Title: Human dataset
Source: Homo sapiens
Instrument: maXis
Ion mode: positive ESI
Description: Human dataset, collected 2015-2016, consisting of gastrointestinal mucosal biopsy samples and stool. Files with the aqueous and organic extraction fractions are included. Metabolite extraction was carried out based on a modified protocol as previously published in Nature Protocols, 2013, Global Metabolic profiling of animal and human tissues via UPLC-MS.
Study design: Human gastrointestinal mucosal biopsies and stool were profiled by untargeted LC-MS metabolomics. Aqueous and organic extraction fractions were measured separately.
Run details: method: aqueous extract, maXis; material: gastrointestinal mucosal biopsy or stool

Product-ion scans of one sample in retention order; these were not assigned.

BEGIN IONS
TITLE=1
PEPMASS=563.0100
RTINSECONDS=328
133.089 100
177.116 69
102.068 38
146.096 30
144.080 30
124.084 25
221.142 21
155.102 19
188.104 15
166.093 12
152.060 11
210.119 11
131.071 10
111.075 8
END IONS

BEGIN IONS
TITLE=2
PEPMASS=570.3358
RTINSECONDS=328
133.088 100
177.116 59
144.080 48
102.070 32
221.142 25
124.083 21
146.096 20
166.092 17
210.120 15
188.108 12
131.074 12
393.214 12
437.244 11
481.269 11
END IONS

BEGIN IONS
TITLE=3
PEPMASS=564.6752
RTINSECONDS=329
133.087 100
177.113 62
102.068 42
124.082 27
146.094 24
155.099 17
144.077 17
221.139 12
134.090 7
111.073 6
188.107 6
178.117 6
113.061 6
166.090 5
END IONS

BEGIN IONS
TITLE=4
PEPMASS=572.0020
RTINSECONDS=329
133.087 100
177.113 60
124.081 36
144.078 33
102.068 31
146.094 29
221.141 25
166.091 22
570.315 17
155.102 13
188.105 13
569.981 13
131.070 11
134.089 11
END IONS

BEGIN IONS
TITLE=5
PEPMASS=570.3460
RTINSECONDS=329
133.087 100
177.113 68
144.078 40
102.068 38
124.082 33
221.141 23
146.095 21
166.093 19
188.104 15
393.207 15
525.292 10
178.115 10
168.106 9
152.060 9
END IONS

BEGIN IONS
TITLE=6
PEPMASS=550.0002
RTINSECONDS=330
133.087 100
177.112 58
124.083 30
146.095 25
102.068 24
155.099 21
134.088 13
120.083 10
221.137 10
142.091 9
166.090 9
265.165 8
152.058 8
131.072 8
END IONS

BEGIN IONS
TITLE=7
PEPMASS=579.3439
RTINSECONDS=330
133.086 100
177.114 57
102.067 48
124.080 32
144.077 29
146.093 21
155.099 21
166.089 14
221.140 11
134.089 11
188.105 10
117.090 10
152.059 8
111.073 8
END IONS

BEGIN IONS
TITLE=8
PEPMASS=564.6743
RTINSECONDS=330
133.087 100
177.112 45
146.095 28
102.068 26
124.080 21
155.100 19
221.137 16
166.089 11
144.077 10
131.068 9
111.074 9
233.063 8
134.089 6
178.119 6
END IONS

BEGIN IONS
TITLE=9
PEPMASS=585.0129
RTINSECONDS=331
133.086 100
177.112 91
102.068 58
144.078 42
124.081 37
146.094 33
166.091 29
188.102 23
221.139 18
168.107 15
155.100 14
481.263 12
437.236 11
138.033 11
END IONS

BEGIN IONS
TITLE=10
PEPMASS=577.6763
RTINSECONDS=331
133.086 100
177.113 43
102.067 40
124.080 29
155.098 17
146.094 16
134.090 12
144.077 10
221.138 9
178.114 7
131.073 7
117.090 7
199.125 6
265.168 6
END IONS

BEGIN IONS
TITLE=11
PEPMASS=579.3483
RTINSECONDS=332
133.086 100
102.068 51
177.112 38
124.081 31
155.100 21
146.094 18
144.076 12
166.088 10
178.116 9
131.070 9
134.090 9
221.136 7
168.106 6
199.093 6
END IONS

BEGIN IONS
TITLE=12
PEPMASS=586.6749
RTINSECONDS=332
133.086 100
177.112 85
124.081 56
102.068 39
146.094 38
144.079 37
155.097 29
166.090 28
168.105 22
190.121 19
221.142 17
437.236 16
210.116 16
525.298 13
END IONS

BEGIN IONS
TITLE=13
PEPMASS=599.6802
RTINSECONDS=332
133.086 100
177.113 64
144.079 51
102.067 40
124.080 27
166.091 25
146.094 21
221.138 16
188.103 11
232.129 10
569.314 10
199.126 9
567.294 9
479.245 9
END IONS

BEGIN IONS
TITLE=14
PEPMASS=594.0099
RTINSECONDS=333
133.086 100
177.112 51
102.067 33
124.081 26
146.094 20
144.077 13
134.089 11
221.139 10
155.100 10
188.104 10
131.070 8
166.089 8
199.122 7
178.116 7
END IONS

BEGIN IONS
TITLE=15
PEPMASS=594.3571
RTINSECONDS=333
133.086 100
177.112 42
124.081 34
102.067 29
155.099 21
146.094 18
166.090 16
144.075 16
221.136 15
113.060 10
188.106 7
175.097 7
283.171 7
117.089 6
END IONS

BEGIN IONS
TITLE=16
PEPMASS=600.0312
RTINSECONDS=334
133.086 100
177.112 54
166.090 28
124.080 26
102.067 23
144.076 23
188.102 19
437.236 18
221.139 18
134.087 16
146.093 16
155.100 14
131.069 13
254.142 12
END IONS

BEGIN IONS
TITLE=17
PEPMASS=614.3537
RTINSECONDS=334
133.086 100
144.076 55
177.111 50
188.101 26
102.067 26
166.091 25
146.095 21
221.138 19
124.081 15
155.100 14
160.047 11
551.304 11
419.221 10
111.070 10
END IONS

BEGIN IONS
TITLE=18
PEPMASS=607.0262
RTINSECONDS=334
133.086 100
102.068 53
177.113 46
124.081 25
166.088 18
144.075 17
146.094 15
155.099 11
188.102 9
221.137 8
134.088 7
131.066 6
136.060 6
215.141 5
END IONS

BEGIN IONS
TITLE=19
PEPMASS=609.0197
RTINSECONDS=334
133.086 100
177.111 57
102.067 50
124.080 37
146.095 31
166.091 28
144.077 18
155.099 14
134.089 11
117.090 10
210.114 10
221.139 9
375.198 8
265.163 8
END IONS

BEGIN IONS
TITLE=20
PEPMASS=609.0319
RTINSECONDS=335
133.085 100
102.067 55
177.112 45
124.081 38
146.093 28
155.096 18
144.076 15
166.090 12
221.140 12
159.105 8
117.094 7
142.091 7
168.105 6
178.111 6
END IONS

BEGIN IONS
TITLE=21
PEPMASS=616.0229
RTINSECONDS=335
133.085 100
177.112 83
144.076 59
102.066 47
124.081 44
146.094 24
613.341 21
131.071 19
155.103 18
175.092 17
614.002 16
309.192 14
166.089 14
331.176 13
END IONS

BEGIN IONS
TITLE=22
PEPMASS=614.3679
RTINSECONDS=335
133.086 100
177.112 99
144.076 52
166.091 50
102.067 32
124.080 32
221.135 25
146.094 19
190.117 15
210.117 14
287.156 12
570.314 12
262.122 12
293.145 12
END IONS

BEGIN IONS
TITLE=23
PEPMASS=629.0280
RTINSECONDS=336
133.085 100
177.111 60
144.077 48
166.088 45
124.079 26
102.068 23
199.127 22
146.094 22
188.101 21
178.117 15
155.096 14
117.094 13
210.114 13
221.137 12
END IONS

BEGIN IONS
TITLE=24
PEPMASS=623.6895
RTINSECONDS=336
622.026 100
540.003 12
477.987 6
133.085 5
558.013 4
END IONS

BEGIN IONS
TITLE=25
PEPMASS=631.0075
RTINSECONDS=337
133.080 100
177.106 61
144.072 36
102.064 29
124.074 27
166.083 22
168.098 17
131.063 16
117.084 15
146.088 15
210.108 14
349.179 12
178.107 10
629.326 10
END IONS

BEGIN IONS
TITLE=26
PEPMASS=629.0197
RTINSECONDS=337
133.080 100
177.104 56
144.070 31
124.075 30
168.098 30
134.085 25
102.062 20
166.086 16
375.193 13
188.098 12
155.096 12
232.122 10
120.074 10
327.193 10
END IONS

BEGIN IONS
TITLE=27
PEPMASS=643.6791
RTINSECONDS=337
133.081 100
177.106 96
166.084 65
144.072 60
124.077 49
188.096 48
102.064 27
155.094 26
232.119 23
243.112 22
136.070 20
221.130 20
146.088 19
228.121 18
END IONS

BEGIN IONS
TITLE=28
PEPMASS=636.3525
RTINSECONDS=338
133.081 100
102.064 50
177.105 46
124.076 35
146.088 32
144.073 29
221.128 20
155.093 17
166.081 16
120.077 15
134.084 13
265.155 11
113.056 11
185.154 10
END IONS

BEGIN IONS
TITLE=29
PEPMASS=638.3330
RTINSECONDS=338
133.076 100
177.098 37
102.059 37
124.071 27
166.075 21
144.066 18
146.083 17
155.088 16
131.060 11
221.116 11
201.101 11
134.079 10
110.067 9
113.051 9
END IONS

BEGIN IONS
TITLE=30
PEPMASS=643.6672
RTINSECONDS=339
133.075 100
166.078 46
102.060 41
177.100 41
168.096 31
221.122 28
129.090 26
188.089 25
124.068 25
146.084 22
120.071 21
144.066 20
569.259 20
601.962 19
END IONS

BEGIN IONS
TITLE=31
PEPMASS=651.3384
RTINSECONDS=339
133.075 100
177.098 63
221.118 35
129.088 31
102.059 28
124.073 25
146.082 24
144.064 24
166.075 23
110.061 20
188.087 17
131.058 17
155.089 17
196.078 17
END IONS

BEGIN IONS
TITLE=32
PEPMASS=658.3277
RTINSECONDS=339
177.099 100
133.075 83
144.066 62
166.078 57
221.119 51
102.060 33
124.069 31
210.101 24
146.085 21
199.083 20
199.116 19
136.061 18
155.090 18
129.093 16
END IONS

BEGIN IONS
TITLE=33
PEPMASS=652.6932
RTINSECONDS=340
133.079 100
177.104 49
102.063 39
129.098 28
124.073 27
155.091 27
146.087 25
144.071 22
152.058 19
182.121 16
168.098 15
209.094 14
111.069 14
166.084 14
END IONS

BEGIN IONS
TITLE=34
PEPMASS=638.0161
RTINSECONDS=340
133.079 100
120.076 78
177.103 74
166.079 73
124.072 58
102.063 50
213.145 34
146.090 29
221.128 28
405.187 28
601.996 26
253.110 22
136.067 20
371.205 20
END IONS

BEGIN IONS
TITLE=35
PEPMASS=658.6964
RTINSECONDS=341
133.081 100
177.103 95
144.070 58
124.075 56
110.064 48
102.067 47
221.126 46
166.081 38
129.098 27
525.271 25
228.160 25
245.125 24
437.212 24
120.080 24
END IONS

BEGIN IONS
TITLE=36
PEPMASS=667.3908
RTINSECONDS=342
622.022 100
133.084 55
177.111 39
102.066 23
120.078 22
124.080 18
155.097 18
623.023 15
129.099 13
198.089 12
117.090 11
136.072 10
174.062 10
477.987 10
END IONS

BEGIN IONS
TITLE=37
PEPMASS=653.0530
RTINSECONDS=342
133.085 100
166.089 64
155.100 62
129.101 49
177.113 41
136.062 41
102.069 36
144.073 34
120.079 31
111.072 30
231.118 29
271.141 29
296.084 28
166.061 28
END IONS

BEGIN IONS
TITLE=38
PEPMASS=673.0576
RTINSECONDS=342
133.086 100
177.111 92
129.103 67
102.066 61
166.088 44
120.079 36
155.101 31
215.132 31
117.093 28
152.055 28
221.132 27
169.130 26
347.129 25
452.756 25
END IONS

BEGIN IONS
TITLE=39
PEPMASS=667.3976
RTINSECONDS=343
622.028 100
177.112 28
124.082 27
146.093 26
623.025 20
133.084 19
102.068 18
129.099 17
144.072 16
219.152 16
130.052 15
185.092 15
321.128 14
221.141 13
END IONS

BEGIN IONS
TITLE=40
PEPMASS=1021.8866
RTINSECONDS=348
413.164 100
484.205 93
330.129 90
201.086 81
431.171 79
284.125 45
485.206 39
302.138 37
136.077 35
173.092 34
183.077 34
272.121 33
102.053 33
589.252 33
END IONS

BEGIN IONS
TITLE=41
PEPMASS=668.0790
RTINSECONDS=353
622.027 100
120.083 45
166.085 40
623.038 37
159.092 29
110.073 26
253.116 23
129.103 20
213.085 15
207.112 15
390.216 15
101.074 15
215.140 14
440.232 11
END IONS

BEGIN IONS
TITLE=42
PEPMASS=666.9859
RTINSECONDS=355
622.030 100
209.103 60
166.085 49
181.109 47
120.082 38
192.078 33
110.073 31
129.102 31
159.090 26
280.143 24
173.125 22
623.020 21
466.200 20
421.169 19
END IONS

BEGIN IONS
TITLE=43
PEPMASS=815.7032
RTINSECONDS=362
120.080 100
129.103 71
148.061 27
267.149 22
136.076 19
130.103 16
186.122 15
110.071 15
231.123 15
159.092 14
143.080 14
201.123 14
183.150 13
213.091 12
END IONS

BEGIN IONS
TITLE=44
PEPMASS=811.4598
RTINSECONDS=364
120.080 100
159.093 100
129.102 98
110.071 68
213.086 46
132.083 45
136.075 35
169.097 32
201.125 29
199.108 28
141.102 28
155.081 27
169.137 27
173.127 27
END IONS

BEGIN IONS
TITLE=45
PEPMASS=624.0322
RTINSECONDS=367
622.030 100
540.005 14
477.989 6
393.969 5
558.016 4
END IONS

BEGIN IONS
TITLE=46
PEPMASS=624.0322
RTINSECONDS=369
622.029 100
540.005 17
477.989 7
558.016 6
475.993 5
393.971 5
END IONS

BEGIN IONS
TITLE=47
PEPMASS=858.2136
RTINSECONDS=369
129.103 100
136.076 65
120.080 63
110.070 48
280.140 39
157.132 31
159.092 30
292.076 24
393.231 23
141.105 21
169.133 21
297.161 20
215.139 19
233.172 19
END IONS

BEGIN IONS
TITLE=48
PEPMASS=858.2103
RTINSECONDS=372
136.076 100
120.080 75
129.102 74
104.051 50
103.056 48
110.073 47
159.092 36
171.111 35
217.102 34
238.125 34
329.160 33
292.079 33
235.113 31
465.126 30
END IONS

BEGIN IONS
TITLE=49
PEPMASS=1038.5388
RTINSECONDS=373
120.080 100
129.102 92
669.852 35
136.077 33
813.410 31
199.181 30
130.064 28
159.090 28
762.873 23
416.187 23
216.101 21
782.389 21
270.178 20
184.110 18
END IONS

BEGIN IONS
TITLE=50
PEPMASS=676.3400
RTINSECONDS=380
188.070 100
120.080 78
129.103 78
245.095 76
104.052 75
205.098 61
413.188 58
146.059 50
364.152 48
286.137 45
187.102 37
217.083 35
431.191 34
203.119 33
END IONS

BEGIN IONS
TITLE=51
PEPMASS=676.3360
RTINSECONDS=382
188.068 100
205.095 67
245.096 58
217.081 43
344.162 43
120.082 40
129.104 35
364.149 35
159.090 31
104.054 27
146.063 25
543.216 23
231.120 22
217.143 22
END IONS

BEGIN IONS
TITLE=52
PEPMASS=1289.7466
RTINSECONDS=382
129.102 100
120.080 47
243.131 38
261.159 35
233.166 35
356.228 32
187.111 23
215.136 22
228.170 20
244.091 20
630.855 19
414.230 19
695.856 19
339.201 18
END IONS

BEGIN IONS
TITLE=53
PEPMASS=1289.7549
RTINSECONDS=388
129.102 100
243.135 53
261.159 49
120.080 49
231.171 45
356.229 39
233.165 33
183.114 30
730.899 29
357.175 29
215.108 27
228.169 26
130.103 24
215.139 24
END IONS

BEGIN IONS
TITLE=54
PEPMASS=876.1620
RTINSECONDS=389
129.102 100
120.081 78
159.094 64
110.073 56
136.075 47
173.130 36
240.132 35
167.087 32
212.102 31
227.103 31
181.101 29
183.153 28
185.171 27
143.116 27
END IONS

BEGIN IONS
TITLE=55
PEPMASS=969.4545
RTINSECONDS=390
129.100 100
120.078 66
187.104 63
215.099 44
215.135 31
228.167 28
233.160 28
243.129 25
201.119 21
261.153 21
232.067 21
136.074 20
231.163 20
390.196 19
END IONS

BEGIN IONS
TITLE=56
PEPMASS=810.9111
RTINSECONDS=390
129.100 100
159.089 60
110.069 49
136.073 47
120.078 46
213.083 23
226.111 21
187.105 21
183.145 19
240.127 17
183.107 17
227.103 17
130.064 16
443.252 16
END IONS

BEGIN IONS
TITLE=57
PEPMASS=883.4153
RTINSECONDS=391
120.078 100
129.100 86
136.073 64
159.087 35
183.110 31
171.076 26
272.107 26
110.069 26
357.169 26
201.118 25
195.108 25
537.336 25
215.137 24
197.122 23
END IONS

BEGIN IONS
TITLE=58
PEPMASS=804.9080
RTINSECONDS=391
129.100 100
120.079 53
136.072 49
240.132 32
102.052 29
217.131 24
215.132 23
242.139 22
159.090 20
217.080 18
212.106 15
323.159 15
185.092 15
143.112 15
END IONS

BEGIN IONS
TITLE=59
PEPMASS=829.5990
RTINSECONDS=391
129.098 100
120.077 86
187.101 47
215.096 28
244.087 20
235.099 18
233.158 17
231.160 16
243.128 15
201.115 13
216.093 13
110.068 13
356.217 13
185.050 12
END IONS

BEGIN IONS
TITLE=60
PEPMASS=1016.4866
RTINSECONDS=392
129.098 100
120.075 45
284.124 41
186.119 35
216.093 34
716.408 29
136.071 26
201.113 26
672.319 26
199.097 26
130.060 24
249.115 23
201.088 23
245.120 22
END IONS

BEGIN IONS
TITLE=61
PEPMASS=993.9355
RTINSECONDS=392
129.097 100
120.077 71
187.101 42
185.085 27
332.112 26
187.139 25
244.123 24
155.077 24
136.072 23
244.086 23
261.149 23
356.219 23
187.065 22
104.049 22
END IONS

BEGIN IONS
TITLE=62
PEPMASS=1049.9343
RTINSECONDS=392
129.096 100
120.075 54
136.074 49
110.069 42
331.115 36
226.115 35
170.053 33
159.088 32
245.069 30
748.347 26
147.110 26
186.079 26
426.254 25
355.684 24
END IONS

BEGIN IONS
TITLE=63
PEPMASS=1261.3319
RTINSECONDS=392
120.077 100
284.115 81
129.098 76
136.071 49
189.116 42
231.095 37
656.566 33
731.109 25
132.094 23
103.050 23
685.091 23
974.495 23
731.377 21
240.087 21
END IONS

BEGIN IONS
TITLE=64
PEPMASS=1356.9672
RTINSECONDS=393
284.120 100
120.079 75
129.101 73
136.074 73
189.120 43
656.573 32
731.375 32
369.206 32
913.144 31
183.148 30
132.101 30
684.862 30
110.071 29
240.095 27
END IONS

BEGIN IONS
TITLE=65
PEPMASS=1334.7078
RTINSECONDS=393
136.072 100
120.079 84
189.121 81
129.101 79
284.119 63
684.856 51
730.881 48
226.117 37
183.148 36
132.102 36
143.116 35
912.800 34
191.117 31
731.380 31
END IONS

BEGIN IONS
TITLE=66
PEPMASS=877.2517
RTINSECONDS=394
129.101 100
110.071 72
120.079 60
136.074 53
209.100 31
143.115 29
247.138 28
159.085 26
130.103 26
288.135 26
597.341 24
201.112 23
537.726 23
215.099 23
END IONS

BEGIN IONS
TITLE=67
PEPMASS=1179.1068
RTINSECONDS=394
129.100 100
120.079 89
136.074 50
189.122 46
824.000 35
201.119 34
284.119 34
110.069 33
684.842 32
240.091 30
183.147 28
104.056 27
842.076 26
1047.078 25
END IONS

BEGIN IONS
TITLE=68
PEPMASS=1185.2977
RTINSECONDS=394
129.100 100
120.079 67
136.074 59
284.120 46
191.115 31
189.122 29
226.152 28
226.114 23
266.159 22
143.115 20
110.069 19
397.204 18
694.347 18
340.159 17
END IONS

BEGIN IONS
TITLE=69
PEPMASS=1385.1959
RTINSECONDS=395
120.081 100
284.125 96
136.075 93
129.104 83
110.072 71
143.120 37
678.115 36
656.594 35
731.139 33
685.124 32
875.125 32
249.159 31
684.870 31
102.058 31
END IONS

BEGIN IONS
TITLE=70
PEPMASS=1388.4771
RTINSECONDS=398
284.129 100
120.083 86
136.078 54
684.875 45
110.073 45
129.104 43
189.127 39
302.213 35
875.146 31
684.621 29
656.842 26
730.658 26
201.126 26
397.213 26
END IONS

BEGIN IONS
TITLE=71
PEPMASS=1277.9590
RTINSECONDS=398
129.104 100
136.078 71
120.083 70
284.129 65
189.126 41
141.105 39
191.125 35
913.491 31
913.173 30
347.175 29
203.109 28
631.834 27
684.617 27
780.405 26
END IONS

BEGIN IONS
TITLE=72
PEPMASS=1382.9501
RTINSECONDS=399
120.082 100
284.129 97
136.077 85
129.105 85
912.493 60
731.149 47
152.063 46
767.927 39
132.104 39
632.068 38
730.899 38
266.166 38
656.340 37
110.071 36
END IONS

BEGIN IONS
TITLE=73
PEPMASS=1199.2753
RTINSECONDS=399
120.082 100
136.076 70
129.105 63
656.603 36
189.124 35
284.127 34
730.903 34
110.073 33
201.125 31
625.081 30
183.152 29
159.096 29
138.061 28
584.937 28
END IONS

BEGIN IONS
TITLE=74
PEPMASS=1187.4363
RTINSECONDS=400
120.083 100
129.105 74
284.128 58
136.078 47
656.858 41
189.128 41
191.122 40
157.133 37
649.357 36
110.072 35
369.218 32
185.131 31
201.126 29
684.870 29
END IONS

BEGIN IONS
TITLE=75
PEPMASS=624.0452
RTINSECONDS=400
622.040 100
540.015 13
477.998 7
558.025 5
476.000 4
END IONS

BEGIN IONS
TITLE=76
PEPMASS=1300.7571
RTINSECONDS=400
136.079 100
120.082 83
129.104 56
284.128 51
219.120 33
110.072 29
226.158 25
171.115 25
137.080 24
203.110 23
397.221 23
129.070 22
191.122 22
115.090 21
END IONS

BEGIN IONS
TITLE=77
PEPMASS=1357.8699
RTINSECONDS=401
120.083 100
284.128 72
136.077 57
129.105 48
685.144 38
110.072 38
219.118 37
189.127 36
369.218 32
912.848 32
912.490 30
913.512 29
167.084 28
875.145 28
END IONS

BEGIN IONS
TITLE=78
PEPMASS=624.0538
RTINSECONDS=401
622.048 100
540.021 16
478.003 6
558.033 6
END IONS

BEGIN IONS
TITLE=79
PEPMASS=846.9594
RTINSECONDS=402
129.107 100
120.084 77
136.080 70
110.075 54
159.096 44
141.108 34
130.070 25
169.138 25
173.134 24
169.101 24
213.096 23
201.131 23
185.098 23
183.154 18
END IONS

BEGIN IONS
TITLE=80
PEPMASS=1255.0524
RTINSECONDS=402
129.106 100
120.084 84
284.134 71
136.080 56
189.129 46
226.127 45
110.076 44
226.163 32
730.650 29
684.890 28
685.128 26
159.093 26
245.083 25
143.120 25
END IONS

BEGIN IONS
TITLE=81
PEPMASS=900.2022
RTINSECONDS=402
129.107 100
159.097 75
110.075 75
136.081 55
120.084 53
183.155 34
130.070 26
812.783 24
141.109 21
199.076 20
213.094 20
186.097 18
211.148 18
116.077 17
END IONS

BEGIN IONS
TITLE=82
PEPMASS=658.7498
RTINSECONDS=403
110.080 100
120.091 86
129.113 80
209.120 39
136.088 30
185.180 25
169.111 24
654.409 18
141.114 17
116.081 16
181.120 14
298.165 14
238.140 14
237.147 14
END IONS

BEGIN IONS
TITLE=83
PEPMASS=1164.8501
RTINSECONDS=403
110.080 100
129.113 81
185.180 70
120.090 68
136.087 53
213.178 44
201.139 36
284.147 33
767.513 31
169.110 31
189.138 31
397.248 30
186.109 28
300.216 28
END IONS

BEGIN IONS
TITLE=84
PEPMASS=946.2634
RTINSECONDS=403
110.081 100
129.113 79
185.180 76
120.091 75
213.177 43
212.120 31
209.119 27
654.409 26
169.111 26
767.501 21
298.164 18
768.510 18
300.219 16
284.146 16
END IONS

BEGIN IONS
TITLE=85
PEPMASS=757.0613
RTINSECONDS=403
110.080 100
129.113 81
120.091 56
185.180 45
209.120 28
136.087 26
169.111 24
654.407 23
237.150 21
141.114 18
159.103 17
213.176 17
212.120 17
238.140 16
END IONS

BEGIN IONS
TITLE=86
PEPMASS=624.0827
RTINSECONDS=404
622.080 100
540.050 15
478.027 7
558.060 5
456.025 4
394.001 4
476.033 4
END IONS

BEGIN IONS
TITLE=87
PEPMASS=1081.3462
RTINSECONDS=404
110.082 100
129.114 56
185.183 51
213.181 36
767.510 32
654.422 29
120.092 29
212.127 27
298.165 24
530.344 21
1054.687 21
209.126 18
284.148 18
136.088 17
END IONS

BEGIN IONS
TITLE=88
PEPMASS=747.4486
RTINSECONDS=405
120.092 100
129.115 94
110.082 77
187.160 44
116.082 35
217.158 31
159.107 18
240.159 17
169.151 16
136.089 15
167.103 14
213.108 14
249.147 13
201.143 13
END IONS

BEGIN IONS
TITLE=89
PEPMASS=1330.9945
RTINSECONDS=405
284.152 100
120.092 99
129.115 73
136.090 70
226.144 57
730.967 51
191.141 46
226.177 46
103.066 46
216.120 43
656.651 43
140.086 41
912.896 41
167.101 40
END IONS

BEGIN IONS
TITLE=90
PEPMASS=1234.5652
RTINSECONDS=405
129.115 100
120.093 98
284.154 79
136.087 69
656.396 47
226.142 29
173.147 26
110.082 23
201.142 23
143.132 22
217.105 22
325.168 22
397.235 22
713.447 22
END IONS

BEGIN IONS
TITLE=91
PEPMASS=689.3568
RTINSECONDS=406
110.075 100
129.106 86
120.085 68
136.080 41
237.141 28
169.102 28
185.171 26
209.108 22
141.107 21
185.098 20
298.150 20
159.094 18
186.131 18
284.134 16
END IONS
